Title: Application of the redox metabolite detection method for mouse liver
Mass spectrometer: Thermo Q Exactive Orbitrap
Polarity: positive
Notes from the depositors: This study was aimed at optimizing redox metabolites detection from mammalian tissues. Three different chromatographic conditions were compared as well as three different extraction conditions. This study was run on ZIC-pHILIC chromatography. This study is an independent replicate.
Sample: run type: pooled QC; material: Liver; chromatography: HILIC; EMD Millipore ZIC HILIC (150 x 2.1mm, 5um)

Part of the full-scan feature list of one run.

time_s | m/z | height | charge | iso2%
1235 | 112.931 | 1.6e4 | - | -
1235 | 539.163 | 1.5e4 | - | -
1236 | 444.770 | 2.2e4 | - | -
1236 | 438.753 | 2.0e4 | - | -
1236 | 532.384 | 1.9e4 | - | -
1236 | 382.796 | 1.8e4 | - | -
1236 | 159.157 | 1.8e4 | - | -
1236 | 174.113 | 1.8e4 | - | -
1236 | 96.044 | 1.7e4 | - | -
1236 | 180.110 | 1.5e4 | - | -
1236 | 126.128 | 1.5e4 | - | -
1236 | 137.071 | 1.5e4 | - | -
1236 | 163.029 | 1.5e4 | - | -
1236 | 143.070 | 1.2e4 | - | -
1238 | 340.833 | 4.6e4 | - | -
1238 | 243.980 | 4.6e4 | - | -
1238 | 194.877 | 4.0e4 | - | -
1238 | 328.873 | 3.5e4 | - | -
1238 | 155.990 | 1.8e4 | - | -
1238 | 420.799 | 1.7e4 | - | -
1238 | 153.958 | 1.3e4 | - | -
1238 | 193.134 | 1.3e4 | - | -
1239 | 216.868 | 5.9e4 | - | -
1239 | 98.984 | 4.0e4 | - | -
1239 | 404.777 | 4.0e4 | - | -
1239 | 406.804 | 2.7e4 | - | -
1239 | 172.919 | 2.6e4 | - | -
1239 | 96.928 | 2.1e4 | - | -
1239 | 133.101 | 1.7e4 | - | -
1239 | 193.159 | 1.6e4 | - | -
1241 | 338.806 | 3.7e4 | - | -
1241 | 296.885 | 1.7e4 | - | -
1241 | 125.060 | 1.7e4 | - | -
1243 | 476.198 | 1.6e4 | - | -
1244 | 250.843 | 2.3e4 | - | -
1244 | 204.123 | 1.7e4 | - | -
1244 | 210.112 | 1.5e4 | - | -
1244 | 179.091 | 1.3e4 | - | -
1246 | 202.892 | 2.2e4 | - | -
1246 | 405.299 | 1.8e4 | - | -
1246 | 170.154 | 1.6e4 | - | -
1247 | 366.821 | 2.0e4 | - | -
1247 | 376.837 | 1.7e4 | - | -
1247 | 197.117 | 1.5e4 | - | -
1249 | 476.794 | 1.5e4 | - | -
1249 | 285.200 | 1.3e4 | - | -
1250 | 145.019 | 1.8e4 | - | -
1250 | 760.217 | 1.4e4 | - | -
1250 | 326.146 | 1.3e4 | - | -
1255 | 260.997 | 1.5e4 | - | -
